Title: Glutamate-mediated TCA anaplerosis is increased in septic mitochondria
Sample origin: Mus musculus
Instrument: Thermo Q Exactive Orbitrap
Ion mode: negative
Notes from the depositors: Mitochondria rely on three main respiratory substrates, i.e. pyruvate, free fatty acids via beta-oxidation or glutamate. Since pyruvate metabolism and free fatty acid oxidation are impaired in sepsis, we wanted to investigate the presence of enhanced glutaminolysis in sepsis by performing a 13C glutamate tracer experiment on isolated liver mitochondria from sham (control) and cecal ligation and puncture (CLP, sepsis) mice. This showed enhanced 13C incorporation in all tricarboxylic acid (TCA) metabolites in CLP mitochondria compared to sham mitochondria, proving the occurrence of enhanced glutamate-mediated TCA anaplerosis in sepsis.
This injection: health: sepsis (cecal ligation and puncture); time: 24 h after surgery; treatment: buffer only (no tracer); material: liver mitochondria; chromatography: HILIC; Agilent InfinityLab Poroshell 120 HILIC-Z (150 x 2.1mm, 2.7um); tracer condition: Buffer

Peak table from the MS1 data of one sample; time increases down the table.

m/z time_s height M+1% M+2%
119.035 412 3.4e5 - -
119.035 416 3.5e5 - -
331.127 418 3.2e5 22 -
309.089 418 2.0e5 - -
119.035 421 3.5e5 - -
279.136 421 9.4e5 15 -
247.095 424 4.6e5 10 -
374.135 424 2.7e5 19 -
292.131 425 3.3e6 15 -
127.002 427 1.9e6 - -
502.192 427 3.1e5 19 -
221.094 430 4.4e5 11 -
329.116 430 2.0e5 - -
247.113 431 2.2e6 10 5
119.035 431 3.6e5 - -
224.061 433 1.4e6 - -
225.050 436 2.3e5 - -
241.013 436 2.0e5 - -
119.035 437 4.0e5 - -
299.007 439 6.7e5 - -
209.005 439 2.7e5 - -
286.178 440 2.2e5 - -
262.167 443 5.4e5 - -
206.050 443 5.3e5 - -
187.010 443 2.2e5 - -
372.190 443 2.0e6 18 -
140.109 443 1.9e6 9 -
454.194 443 1.9e5 24 -
193.036 445 3.4e5 - -
425.082 445 4.6e5 15 9
119.035 449 4.3e5 - -
315.101 449 1.9e5 - -
679.195 449 2.3e5 - -
547.123 449 2.1e5 - -
233.097 451 1.4e6 10 -
155.119 452 4.7e5 9 -
299.007 452 7.2e5 - -
201.026 455 3.2e6 - -
174.993 455 2.1e5 - -
299.007 455 7.8e5 - -
573.229 456 4.0e5 26 -
258.147 457 3.1e5 13 -
119.035 459 4.1e5 - -
299.007 459 8.3e5 - -
274.106 460 5.7e5 13 -
296.087 460 2.3e5 - -
445.055 461 8.4e5 12 -
467.037 461 2.1e5 - -
299.007 464 7.6e5 - -
291.009 464 2.6e5 - -
119.035 464 4.9e5 - -
325.018 465 2.4e5 - -
165.041 467 2.2e5 - -
174.020 467 2.0e5 - -
299.007 469 8.0e5 - -
156.991 469 3.1e5 - -
147.020 470 5.3e5 - -
610.286 470 2.1e5 31 -
201.026 470 3.5e6 - -
127.015 470 1.7e6 - -
195.052 470 1.1e6 7 -
119.035 470 4.4e5 - -
179.057 470 3.1e5 - -
134.048 471 3.9e6 - -
288.158 472 2.5e5 - -
381.011 473 3.5e5 - -
317.113 474 6.4e5 14 -
538.190 474 4.6e5 21 -
517.212 474 3.9e5 - -
299.007 475 8.4e5 - -
516.208 476 2.1e6 - -
103.040 477 3.6e6 - -
212.076 478 3.1e6 - -
303.097 478 5.9e5 15 -
451.269 480 1.9e5 22 -
251.105 480 1.4e6 - -
292.131 481 1.1e6 14 -
202.030 481 2.2e5 - -
103.040 482 4.1e6 - -
241.107 482 1.9e5 - -
283.030 483 7.1e5 6 -
314.210 483 1.8e5 - -
278.116 483 8.2e5 - -
299.007 484 8.4e5 10 -
528.187 484 6.4e5 21 -
302.067 486 3.6e6 10 30
135.051 486 2.6e6 2 -
370.138 486 1.6e6 15 12
312.096 486 1.0e6 11 -
135.045 486 8.4e5 - -
327.109 486 3.0e5 - -
408.115 486 2.6e5 19 -
356.122 486 2.5e5 - -
92.026 486 2.3e5 - -
533.188 486 2.1e5 - -
368.123 486 2.0e5 - -
348.094 486 1.9e5 - -
107.037 486 6.5e5 - -
342.107 486 4.2e5 - -
113.025 487 2.7e5 - -
